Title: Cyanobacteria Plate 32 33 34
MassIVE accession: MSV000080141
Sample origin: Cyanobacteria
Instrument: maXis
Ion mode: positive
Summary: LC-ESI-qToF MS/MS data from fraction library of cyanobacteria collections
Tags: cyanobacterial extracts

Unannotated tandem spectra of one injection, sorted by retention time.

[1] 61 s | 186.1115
105.919 (rel. 98);
106.980 (rel. 117);
114.986 (rel. 184);
115.984 (rel. 195);
116.908 (rel. 130);
116.976 (rel. 157);
123.991 (rel. 299);
124.992 (rel. 312);
125.989 (rel. 359);
133.995 (rel. 145);
134.919 (rel. 261);
136.919 (rel. 249);
137.927 (rel. 183);
138.916 (rel. 210);
138.934 (rel. 227);
139.922 (rel. 101);
144.987 (rel. 638);
145.987 (rel. 158);
146.985 (rel. 192);
148.996 (rel. 104);
151.907 (rel. 124);
151.943 (rel. 205);
152.950 (rel. 120);
153.959 (rel. 638);
154.992 (rel. 999);
155.955 (rel. 193);
155.991 (rel. 365);
156.990 (rel. 104);
167.939 (rel. 340);
168.961 (rel. 287);
169.934 (rel. 380);
170.960 (rel. 99);
172.958 (rel. 110);
176.938 (rel. 109);
176.967 (rel. 181);
182.943 (rel. 223)

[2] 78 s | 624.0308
269.933 (rel. 29);
270.005 (rel. 36);
289.945 (rel. 30);
291.938 (rel. 31);
329.956 (rel. 26);
349.964 (rel. 24);
351.962 (rel. 37);
353.951 (rel. 43);
354.934 (rel. 23);
373.966 (rel. 32);
393.968 (rel. 52);
413.975 (rel. 47);
455.986 (rel. 48);
457.982 (rel. 22);
475.995 (rel. 63);
477.988 (rel. 33);
540.006 (rel. 150);
541.006 (rel. 46);
558.011 (rel. 55);
559.015 (rel. 30);
622.030 (rel. 999)

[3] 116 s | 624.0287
125.993 (rel. 26);
206.969 (rel. 51);
246.925 (rel. 35);
247.929 (rel. 72);
267.939 (rel. 36);
269.999 (rel. 46);
285.955 (rel. 35);
287.941 (rel. 54);
288.928 (rel. 25);
289.941 (rel. 36);
291.927 (rel. 40);
309.948 (rel. 30);
311.942 (rel. 41);
331.952 (rel. 51);
332.938 (rel. 30);
333.947 (rel. 46);
334.994 (rel. 33);
336.952 (rel. 43);
351.965 (rel. 46);
371.966 (rel. 25);
373.965 (rel. 42);
393.973 (rel. 98);
413.981 (rel. 40);
415.974 (rel. 65);
416.953 (rel. 37);
455.982 (rel. 31);
475.998 (rel. 74);
477.990 (rel. 102);
478.972 (rel. 27);
540.007 (rel. 198);
541.013 (rel. 27);
558.013 (rel. 62);
559.006 (rel. 27);
622.027 (rel. 999);
624.032 (rel. 47)

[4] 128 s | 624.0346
227.988 (rel. 21);
243.938 (rel. 34);
245.935 (rel. 40);
269.935 (rel. 24);
270.002 (rel. 47);
288.930 (rel. 30);
289.943 (rel. 41);
290.003 (rel. 23);
290.920 (rel. 25);
308.944 (rel. 23);
331.957 (rel. 29);
351.957 (rel. 37);
352.938 (rel. 39);
373.955 (rel. 66);
393.970 (rel. 52);
413.973 (rel. 36);
455.980 (rel. 45);
475.998 (rel. 113);
476.993 (rel. 32);
477.991 (rel. 41);
540.007 (rel. 96);
541.010 (rel. 28);
558.009 (rel. 76);
622.031 (rel. 999);
624.033 (rel. 37)

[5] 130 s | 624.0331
125.995 (rel. 27);
204.973 (rel. 49);
232.985 (rel. 38);
274.928 (rel. 33);
289.947 (rel. 25);
333.945 (rel. 41);
351.959 (rel. 36);
353.957 (rel. 31);
371.971 (rel. 29);
393.969 (rel. 108);
411.988 (rel. 34);
413.980 (rel. 55);
415.972 (rel. 38);
455.989 (rel. 91);
457.982 (rel. 33);
475.988 (rel. 51);
477.986 (rel. 84);
540.009 (rel. 98);
558.024 (rel. 49);
622.028 (rel. 999)

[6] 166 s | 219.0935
111.015 (rel. 52);
113.025 (rel. 51);
129.021 (rel. 73);
131.034 (rel. 59);
140.052 (rel. 121);
145.018 (rel. 113);
147.031 (rel. 90);
149.052 (rel. 154);
154.076 (rel. 99);
157.056 (rel. 56);
158.081 (rel. 80);
160.099 (rel. 78);
163.022 (rel. 90);
163.135 (rel. 62);
175.063 (rel. 77);
182.106 (rel. 999);
183.104 (rel. 53)

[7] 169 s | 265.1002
145.065 (rel. 51);
185.114 (rel. 999);
186.119 (rel. 157);
235.063 (rel. 124);
249.141 (rel. 72);
250.122 (rel. 52)

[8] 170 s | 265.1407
109.061 (rel. 43);
185.114 (rel. 999);
186.118 (rel. 170);
204.962 (rel. 54);
265.140 (rel. 143)

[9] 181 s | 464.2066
105.069 (rel. 26);
107.085 (rel. 24);
133.100 (rel. 23);
145.101 (rel. 38);
147.116 (rel. 31);
149.096 (rel. 22);
157.101 (rel. 28);
158.080 (rel. 61);
159.115 (rel. 65);
161.131 (rel. 23);
169.101 (rel. 25);
171.116 (rel. 37);
183.116 (rel. 39);
185.131 (rel. 33);
187.147 (rel. 25);
199.147 (rel. 75);
209.132 (rel. 119);
210.137 (rel. 31);
211.147 (rel. 51);
213.163 (rel. 66);
223.147 (rel. 24);
225.163 (rel. 26);
227.143 (rel. 59);
227.179 (rel. 69);
229.158 (rel. 25);
239.178 (rel. 28);
241.192 (rel. 26);
295.239 (rel. 21);
319.241 (rel. 100);
337.253 (rel. 226);
338.254 (rel. 40);
412.284 (rel. 999);
413.288 (rel. 196);
430.295 (rel. 419);
431.297 (rel. 87);
448.305 (rel. 77)

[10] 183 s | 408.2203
97.013 (rel. 49);
99.026 (rel. 27);
107.072 (rel. 27);
109.063 (rel. 28);
111.025 (rel. 28);
114.037 (rel. 39);
125.040 (rel. 30);
129.071 (rel. 29);
137.058 (rel. 45);
138.040 (rel. 32);
140.052 (rel. 93);
141.059 (rel. 54);
147.035 (rel. 28);
161.095 (rel. 32);
166.067 (rel. 80);
167.067 (rel. 33);
180.082 (rel. 49);
181.091 (rel. 91);
194.097 (rel. 35);
222.093 (rel. 29);
224.110 (rel. 89);
250.125 (rel. 49);
278.120 (rel. 756);
279.123 (rel. 102);
280.125 (rel. 33);
292.137 (rel. 29);
304.137 (rel. 153);
305.141 (rel. 28);
360.200 (rel. 42);
376.191 (rel. 40);
388.191 (rel. 35);
390.210 (rel. 67);
391.218 (rel. 27);
392.224 (rel. 42);
406.202 (rel. 104);
408.220 (rel. 999)

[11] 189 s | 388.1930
97.010 (rel. 137);
105.070 (rel. 54);
109.064 (rel. 55);
136.973 (rel. 124);
149.023 (rel. 83);
153.057 (rel. 69);
162.130 (rel. 63);
171.070 (rel. 60);
194.098 (rel. 82);
222.095 (rel. 84);
247.110 (rel. 92);
326.982 (rel. 61);
332.126 (rel. 98);
340.168 (rel. 70);
372.195 (rel. 70);
388.193 (rel. 999)

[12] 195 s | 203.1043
203.104 (rel. 999)

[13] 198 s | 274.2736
153.089 (rel. 59);
274.274 (rel. 999)

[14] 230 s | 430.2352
105.070 (rel. 50);
107.084 (rel. 164);
119.086 (rel. 999);
120.088 (rel. 101);
129.056 (rel. 43);
133.062 (rel. 48);
135.080 (rel. 565);
136.084 (rel. 65);
145.099 (rel. 76);
147.065 (rel. 135);
215.094 (rel. 84);
251.119 (rel. 45);
281.138 (rel. 274);
282.138 (rel. 67);
295.116 (rel. 54);
415.210 (rel. 515);
416.213 (rel. 60);
430.238 (rel. 121)

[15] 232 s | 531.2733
91.058 (rel. 26);
107.085 (rel. 49);
111.045 (rel. 46);
117.073 (rel. 71);
119.085 (rel. 999);
120.088 (rel. 119);
129.050 (rel. 32);
133.064 (rel. 193);
134.068 (rel. 45);
135.082 (rel. 91);
199.109 (rel. 37);
243.100 (rel. 51);
261.111 (rel. 39);
263.127 (rel. 194);
307.111 (rel. 120);
397.200 (rel. 73);
398.207 (rel. 33);
411.179 (rel. 60);
531.273 (rel. 296)

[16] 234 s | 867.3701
168.049 (rel. 63);
437.196 (rel. 94);
438.200 (rel. 63);
451.172 (rel. 42);
453.167 (rel. 999);
454.172 (rel. 280);
454.276 (rel. 51);
455.163 (rel. 220);
456.166 (rel. 37);
456.207 (rel. 58)

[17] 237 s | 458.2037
140.050 (rel. 65);
152.052 (rel. 138);
153.022 (rel. 77);
153.056 (rel. 86);
154.068 (rel. 82);
162.038 (rel. 81);
165.059 (rel. 50);
168.047 (rel. 999);
169.047 (rel. 181);
170.041 (rel. 119);
179.065 (rel. 52);
180.048 (rel. 105);
180.089 (rel. 64);
190.063 (rel. 69);
208.076 (rel. 74);
209.085 (rel. 50);
218.066 (rel. 98);
220.077 (rel. 79);
236.072 (rel. 130);
456.199 (rel. 143)

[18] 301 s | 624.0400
125.991 (rel. 33);
245.938 (rel. 47);
289.938 (rel. 61);
291.936 (rel. 48);
292.919 (rel. 53);
351.965 (rel. 54);
391.972 (rel. 56);
393.969 (rel. 63);
413.982 (rel. 61);
415.973 (rel. 42);
455.985 (rel. 80);
475.992 (rel. 38);
477.988 (rel. 68);
540.002 (rel. 125);
558.008 (rel. 76);
622.028 (rel. 999)

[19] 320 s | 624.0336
241.078 (rel. 24);
269.937 (rel. 22);
393.965 (rel. 37);
415.974 (rel. 26);
455.983 (rel. 36);
475.990 (rel. 39);
477.994 (rel. 49);
540.006 (rel. 103);
558.019 (rel. 34);
622.029 (rel. 999);
624.041 (rel. 23)

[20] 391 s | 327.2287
325.211 (rel. 53);
327.228 (rel. 999)

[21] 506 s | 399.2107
254.100 (rel. 54);
296.296 (rel. 114);
399.211 (rel. 999)

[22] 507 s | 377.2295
105.072 (rel. 55);
156.137 (rel. 999);
157.141 (rel. 115);
375.230 (rel. 64);
377.227 (rel. 118)

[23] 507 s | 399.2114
137.080 (rel. 11);
150.093 (rel. 12);
156.139 (rel. 16);
169.064 (rel. 6);
185.134 (rel. 9);
243.073 (rel. 7);
296.294 (rel. 7);
297.297 (rel. 7);
399.212 (rel. 999)

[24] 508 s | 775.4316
156.135 (rel. 34);
157.139 (rel. 22);
244.073 (rel. 22);
300.141 (rel. 24);
399.212 (rel. 999);
400.213 (rel. 287);
401.207 (rel. 124);
402.213 (rel. 32)

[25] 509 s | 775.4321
156.135 (rel. 52);
184.076 (rel. 52);
243.074 (rel. 39);
399.211 (rel. 999);
400.212 (rel. 298);
401.211 (rel. 210);
402.214 (rel. 44)

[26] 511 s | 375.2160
105.070 (rel. 372);
118.070 (rel. 123);
156.045 (rel. 276);
156.137 (rel. 696);
181.086 (rel. 113);
182.096 (rel. 999);
196.111 (rel. 151)

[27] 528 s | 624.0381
219.096 (rel. 76);
331.951 (rel. 60);
475.989 (rel. 49);
540.002 (rel. 157);
622.028 (rel. 999);
624.037 (rel. 87)

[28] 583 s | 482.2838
103.051 (rel. 55);
105.070 (rel. 696);
106.075 (rel. 113);
170.993 (rel. 50);
172.098 (rel. 128);
254.096 (rel. 52);
274.164 (rel. 61);
284.145 (rel. 160);
285.148 (rel. 64);
362.187 (rel. 229);
363.195 (rel. 104);
377.215 (rel. 67);
378.220 (rel. 197);
379.221 (rel. 115);
444.250 (rel. 50);
466.259 (rel. 73);
480.351 (rel. 50);
482.284 (rel. 999)

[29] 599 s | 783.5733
175.133 (rel. 53);
219.165 (rel. 33);
226.951 (rel. 54);
238.087 (rel. 53);
301.137 (rel. 78);
393.249 (rel. 33);
393.298 (rel. 999);
394.297 (rel. 264);
413.267 (rel. 337);
413.333 (rel. 49);
414.267 (rel. 118)
